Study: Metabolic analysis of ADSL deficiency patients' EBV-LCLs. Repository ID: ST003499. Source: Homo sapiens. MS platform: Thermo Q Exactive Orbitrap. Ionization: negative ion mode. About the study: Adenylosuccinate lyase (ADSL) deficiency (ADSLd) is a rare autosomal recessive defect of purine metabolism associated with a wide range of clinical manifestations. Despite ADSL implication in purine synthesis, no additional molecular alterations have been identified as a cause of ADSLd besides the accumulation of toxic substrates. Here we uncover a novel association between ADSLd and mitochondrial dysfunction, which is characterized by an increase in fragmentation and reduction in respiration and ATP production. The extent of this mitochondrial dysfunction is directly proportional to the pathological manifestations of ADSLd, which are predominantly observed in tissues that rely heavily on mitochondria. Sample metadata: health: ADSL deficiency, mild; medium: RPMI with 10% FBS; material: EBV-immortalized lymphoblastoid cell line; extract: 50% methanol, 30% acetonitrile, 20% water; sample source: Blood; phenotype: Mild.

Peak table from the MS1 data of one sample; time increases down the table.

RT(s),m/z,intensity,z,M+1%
1009,235.905,4.8e4,-,-
1014,78.919,2.7e5,-,-
1014,288.887,8.1e4,-,-
1018,172.970,8.2e4,-,-
1019,94.964,8.4e4,-,-
1020,98.967,2.8e5,-,-
1022,101.024,3.5e5,-,-
1023,99.009,6.8e4,-,-
1025,123.902,4.2e5,-,-
1025,96.978,2.1e5,-,-
1027,123.946,8.3e4,-,-
1028,146.966,4.3e5,-,-
1030,74.994,1.8e5,-,-
1033,99.009,7.6e4,-,-
1034,114.952,4.5e4,-,-
1038,162.960,5.8e5,-,-
1038,118.009,5.8e4,-,-
1038,114.938,5.1e4,-,-
1042,101.024,3.3e5,-,-
1044,134.961,2.5e5,-,-
1044,125.900,1.5e5,-,-
1044,308.883,5.6e4,-,-
1046,115.004,8.8e4,-,-
1046,255.901,6.9e4,-,-
1046,219.143,4.7e4,-,-
1050,99.009,7.2e4,-,-
1051,320.875,4.9e4,-,-
1052,91.040,3.3e5,-,-
1052,164.939,4.6e4,-,-
1053,122.994,6.7e4,-,-
1055,341.869,6.3e4,-,-
1056,125.900,1.2e5,-,-
1056,111.009,5.9e4,-,-
1056,95.986,4.9e4,-,-
1057,361.866,4.8e4,-,-
1064,120.972,2.0e5,-,-
1065,123.902,4.0e5,-,-
1065,129.056,3.8e5,-,-
1065,125.900,1.6e5,-,-
1066,364.874,1.1e5,-,-
1066,178.815,6.2e4,-,-
1066,416.843,4.5e4,-,-
1067,376.866,5.4e4,-,-
1067,160.849,5.1e4,-,-
1069,123.946,8.2e4,-,-
1070,417.856,1.2e5,-,-
1070,160.949,6.8e4,-,-
1070,606.781,5.6e4,-,-
1070,523.820,5.0e4,-,-
1071,125.900,1.3e5,-,-
1071,196.867,8.7e4,-,-
1071,609.789,5.0e4,-,-
1072,123.902,4.3e5,-,-
1072,178.975,5.7e4,-,-
1072,356.886,4.8e4,-,-
1074,105.936,5.8e5,-,-
1074,91.040,3.6e5,-,-
1074,576.803,5.3e4,-,-
1074,556.807,5.1e4,-,-
1075,200.933,8.6e4,-,-
1075,130.964,7.9e4,-,-
1075,409.868,5.6e4,-,-
1076,134.986,1.3e5,-,-
1076,101.981,1.1e5,-,-
1076,206.047,7.9e4,-,-
1076,99.009,7.3e4,-,-
1079,101.024,4.0e5,-,-
1079,200.957,2.0e5,-,-
1079,140.966,1.7e5,-,-
1079,250.037,6.6e4,-,-
1080,158.944,3.8e5,-,-
1080,224.916,3.3e5,-,-
1080,118.952,1.7e5,-,-
1080,771.743,1.4e5,-,-
1080,82.973,9.9e4,-,-
1081,264.908,2.5e5,-,-
1081,246.930,2.2e5,-,-
1081,180.958,2.1e5,-,-
1081,162.948,6.9e4,-,-
1082,100.996,3.2e5,-,-
1082,266.929,1.7e5,-,-
1082,738.758,1.4e5,-,-
1082,122.972,9.5e4,-,-
1082,184.993,9.3e4,-,-
1084,145.984,4.5e5,-,-
1084,394.851,4.0e5,-,-
1084,162.937,2.1e5,-,-
1084,654.789,1.8e5,-,-
1084,180.926,1.5e5,-,-
1084,579.810,1.4e5,-,-
1084,228.894,1.2e5,-,-
1085,182.989,5.3e5,-,-
1085,228.957,5.2e5,-,-
1085,652.790,4.5e5,-,-
1085,116.960,4.3e5,-,-
1085,291.896,4.1e5,-,-
1085,343.897,3.5e5,-,-
1085,665.780,2.9e5,-,-
1085,468.856,2.8e5,-,-
1085,434.844,2.7e5,-,-
1085,295.405,2.4e5,-,-
1085,399.884,2.4e5,-,-
1085,162.983,1.8e5,-,-
1085,450.842,1.8e5,-,-
1085,632.793,1.7e5,-,-
1085,228.968,1.5e5,-,-
1085,330.881,1.4e5,-,-
1085,244.963,1.4e5,-,-
1085,417.857,1.3e5,-,-
1085,258.909,1.3e5,-,-
1085,486.855,1.2e5,-,-
1085,480.854,1.1e5,-,-
1085,136.981,5.8e4,-,-
1086,401.370,4.5e5,-,-
1086,368.384,4.4e5,2,52
1086,376.907,3.2e5,-,-
1086,230.947,3.0e5,-,-
1086,196.936,2.2e5,-,-
1086,685.777,1.9e5,-,-
1086,180.971,1.2e5,-,-
1086,169.968,7.4e4,-,-
1086,158.989,5.4e4,-,-
1086,306.922,5.2e4,-,-
1087,559.815,5.1e5,-,-
1087,402.884,5.1e5,-,-
1087,328.880,4.8e5,-,-
1087,277.925,4.6e5,-,-
1087,293.920,4.1e5,-,-
1087,568.833,4.1e5,-,-
1087,453.851,4.1e5,-,-
1087,253.927,4.0e5,-,-
1087,227.948,3.9e5,-,-
1087,147.963,3.1e5,-,-
1087,164.978,2.7e5,-,-
1087,99.006,2.2e5,-,-
1087,802.744,1.8e5,-,-
1087,621.815,1.7e5,-,-
1087,696.779,1.5e5,-,-
1087,124.972,1.4e5,-,-
1087,537.833,1.4e5,-,-
1087,191.950,1.4e5,-,-
1087,465.856,7.4e4,-,-
1087,372.893,6.7e4,-,-
1089,102.990,5.9e5,-,-
1089,348.388,5.7e5,2,61
1089,590.816,4.4e5,-,-
1089,431.868,4.2e5,-,-
1089,397.861,3.4e5,-,-
1089,473.860,2.4e5,-,-
1089,165.973,2.3e5,-,-
1089,370.873,2.2e5,-,-
1089,482.871,2.1e5,-,-
1089,436.845,1.7e5,-,-
1089,515.851,1.7e5,-,-
1089,115.001,1.6e5,-,-
1089,340.909,1.6e5,-,-
1089,652.816,1.6e5,-,-
1089,199.955,1.5e5,-,-
1089,524.869,1.4e5,-,-
1089,325.904,1.2e5,-,-
1089,630.834,1.2e5,-,-
1089,332.901,7.8e4,-,-
1089,758.754,6.7e4,-,-
1089,118.996,5.9e4,-,-
1090,73.030,5.0e5,-,-
1090,310.935,4.8e5,-,-
1090,359.892,3.8e5,-,-
1090,344.878,2.5e5,-,-
1090,128.981,2.4e5,-,-
1090,311.892,2.4e5,-,-
1090,364.874,2.3e5,-,-
1090,188.931,2.2e5,-,-
1090,420.878,1.8e5,-,-
1090,85.986,1.4e5,-,-
1090,567.802,1.3e5,-,-
1090,162.972,1.3e5,-,-
1090,237.932,1.2e5,-,-
1090,206.047,5.9e4,-,-
1090,74.962,5.3e4,-,-
1090,71.983,5.2e4,-,-
1091,840.701,2.9e5,-,-
1091,416.900,2.7e5,-,-
1091,123.971,2.1e5,-,-
1091,458.832,1.3e5,-,-
1091,306.898,1.2e5,-,-
1091,574.821,1.2e5,-,-
1091,188.932,1.2e5,-,-
1091,352.894,1.0e5,-,-
1091,264.161,5.8e4,-,-
1091,122.982,5.6e4,-,-
1092,375.869,5.8e5,-,-
1092,562.800,5.4e5,-,-
1092,184.959,2.1e5,-,-
1092,82.974,2.1e5,-,-
1092,124.983,2.0e5,-,-
1092,606.789,1.5e5,-,-
1092,211.953,1.2e5,-,-
1092,100.997,1.2e5,-,-
1092,356.375,1.1e5,-,-
1092,302.891,1.0e5,-,-
1092,130.964,1.0e5,-,-
1092,673.766,1.0e5,-,-
1092,290.933,9.9e4,-,-
1092,584.807,9.6e4,-,-
1092,630.772,4.8e4,-,-
1094,500.826,5.7e5,-,-
1094,734.737,2.4e5,-,-
1094,456.860,2.1e5,-,-
1094,668.764,1.5e5,-,-
1095,394.861,4.3e5,-,-
1095,284.899,3.9e5,-,-
1095,312.894,2.1e5,-,-
1095,383.857,1.0e5,-,-
1095,378.866,1.0e5,-,-
1095,856.674,1.0e5,-,-
1095,269.901,9.5e4,-,-
1095,232.925,8.5e4,-,-
1095,309.894,4.7e4,-,-
1096,372.878,4.6e5,-,-
1096,118.958,4.2e5,-,-
1096,328.889,3.7e5,-,-
1096,472.809,3.0e5,-,-
1096,272.901,2.9e5,-,-
1096,644.746,2.8e5,-,-
1096,363.860,2.7e5,-,-
1096,424.829,2.6e5,-,-
1096,578.774,1.9e5,-,-
1096,344.853,1.5e5,-,-
1096,750.710,9.8e4,-,-
1096,286.916,7.7e4,-,-
1096,304.861,6.6e4,-,-
1098,266.914,3.7e5,-,-
1098,538.781,3.7e5,-,-
1098,516.799,2.9e5,-,-
1098,206.929,2.6e5,-,-
1098,100.990,2.0e5,-,-
1098,472.835,1.6e5,-,-
1098,434.815,1.5e5,-,-
1098,220.945,9.6e4,-,-
1098,622.762,8.3e4,-,-
1098,187.934,7.5e4,-,-
1098,766.684,7.4e4,-,-
1098,450.818,5.8e4,-,-
1098,224.922,5.4e4,-,-
1099,410.836,1.8e5,-,-
1099,368.842,1.6e5,-,-
1099,488.783,1.6e5,-,-
1099,554.755,1.3e5,-,-
1099,240.890,1.2e5,-,-
1099,660.719,1.1e5,-,-
1099,174.918,1.0e5,-,-
1099,638.736,7.0e4,-,-
1099,390.850,6.0e4,-,-
1099,600.781,5.4e4,-,-
1100,448.790,5.1e5,-,-
1100,388.853,3.5e5,-,-
1100,532.773,1.8e5,-,-
1100,278.882,1.6e5,-,-
1100,366.870,1.6e5,-,-
1100,344.863,1.3e5,-,-
1100,450.788,9.6e4,-,-
1100,116.955,8.8e4,-,-
1100,282.903,5.5e4,-,-
1100,178.975,4.8e4,-,-
1101,382.819,5.9e5,-,-
1101,166.936,2.1e5,-,-
1101,184.947,1.8e5,-,-
1101,384.816,1.6e5,-,-
1101,288.875,1.4e5,-,-
1101,570.729,1.3e5,-,-
1101,548.746,1.2e5,-,-
1101,180.952,1.2e5,-,-
1101,198.963,1.0e5,-,-
1101,163.937,7.4e4,-,-
1101,504.757,6.8e4,-,-
1101,240.896,5.0e4,-,-
1103,238.889,4.3e5,-,-
1103,140.940,3.2e5,-,-
1103,464.764,3.1e5,-,-
1103,426.809,2.2e5,-,-
1103,161.957,1.5e5,-,-
1103,488.809,1.2e5,-,-
1103,360.837,1.0e5,-,-
1103,564.721,9.8e4,-,-
1103,158.950,9.5e4,-,-
1103,586.703,9.5e4,-,-
1103,466.762,9.5e4,-,-
1103,216.931,7.7e4,-,-
1103,100.998,6.0e4,-,-
1103,139.980,6.0e4,-,-
1103,112.962,5.0e4,-,-
1104,404.827,4.1e5,-,-
1104,244.932,3.5e5,-,-
1104,238.898,2.9e5,-,-
1104,74.968,2.1e5,-,-
1104,382.844,2.1e5,-,-
1104,480.738,1.8e5,-,-
1104,442.784,1.7e5,-,-
1104,504.783,1.4e5,-,-
1104,320.835,1.1e5,-,-
1104,406.824,9.9e4,-,-
1104,400.790,9.3e4,-,-
1104,360.827,9.1e4,-,-
1104,256.863,9.0e4,-,-
1104,304.849,8.6e4,-,-
1104,542.738,8.3e4,-,-
1104,240.857,6.7e4,-,-
1104,602.677,6.7e4,-,-
1104,384.843,6.1e4,-,-
1104,139.970,6.1e4,-,-
1104,506.780,5.1e4,-,-
1104,224.884,5.1e4,-,-
1104,338.845,5.0e4,-,-
1105,100.965,3.8e5,-,-
1105,398.792,3.0e5,-,-
1105,344.824,2.8e5,-,-
1105,144.954,2.0e5,-,-
1105,414.767,1.9e5,-,-
1105,360.798,1.7e5,-,-
1105,300.860,1.4e5,-,-
1105,134.971,1.3e5,-,-
1105,183.965,1.3e5,-,-
1105,284.886,1.0e5,-,-
1105,134.926,1.0e5,-,-
1105,580.694,8.1e4,-,-
1105,522.755,6.4e4,-,-
1105,460.755,6.2e4,-,-
1106,420.801,4.3e5,-,-
1106,278.852,4.0e5,-,-
1106,292.828,3.9e5,-,-
1106,254.872,2.9e5,-,-
1106,436.775,2.1e5,-,-
1106,262.903,1.7e5,-,-
1106,177.931,1.7e5,-,-
1106,182.910,1.5e5,-,-
1106,422.798,1.3e5,-,-
1106,196.926,1.3e5,-,-
1106,196.906,1.2e5,-,-
1106,458.758,1.2e5,-,-
1106,222.903,1.2e5,-,-
1106,78.959,1.1e5,-,-
1106,482.736,1.1e5,-,-
1106,374.774,1.1e5,-,-
1106,210.882,1.0e5,-,-
1106,496.712,8.9e4,-,-
1106,150.960,7.4e4,-,-
1106,400.816,6.5e4,-,-
1106,200.921,6.1e4,-,-
1106,158.970,5.9e4,-,-
1108,97.984,4.6e5,-,-
1108,156.913,2.4e5,-,-
1108,119.002,2.3e5,-,-
1108,172.926,2.2e5,-,-
1108,338.816,2.2e5,-,-
1108,398.818,1.5e5,-,-
1108,520.756,1.3e5,-,-
1108,125.899,1.1e5,-,-
1108,294.826,9.6e4,-,-
1108,438.773,8.5e4,-,-
1108,360.862,8.4e4,-,-
1108,130.975,7.5e4,-,-
1108,117.955,6.9e4,-,-
1108,242.895,6.9e4,-,-
1108,376.772,6.5e4,-,-
1108,256.870,6.1e4,-,-
1109,123.981,1.9e5,-,-
1109,125.900,1.8e5,-,-
1109,116.956,1.4e5,-,-
1109,96.989,1.0e5,-,-
1109,160.957,8.1e4,-,-
1109,294.855,6.7e4,-,-
1109,444.781,5.6e4,-,-
1109,139.945,5.0e4,-,-
1109,196.932,4.9e4,-,-
1110,123.902,4.5e5,-,-
1110,254.863,3.4e5,-,-
1110,156.940,1.9e5,-,-
1110,376.801,8.1e4,-,-
1110,190.892,7.4e4,-,-
1110,336.809,7.0e4,-,-
1110,116.947,6.9e4,-,-
1112,116.973,9.4e4,-,-
1112,194.949,6.5e4,-,-
1112,626.721,4.9e4,-,-
1113,73.030,4.1e5,-,-
1113,216.907,6.0e4,-,-
1114,111.009,5.0e4,-,-
1117,100.989,7.1e4,-,-
1118,432.816,1.4e5,-,-
1118,176.817,5.3e4,-,-
1120,123.902,4.1e5,-,-
1120,178.815,5.7e4,-,-
1122,116.929,5.3e5,-,-
1122,350.871,2.0e5,-,-
1122,416.843,1.7e5,-,-
1122,410.825,6.3e4,-,-
1122,538.781,5.5e4,-,-
1122,363.861,4.8e4,-,-
1122,306.077,4.6e4,-,-
1122,472.809,4.5e4,-,-
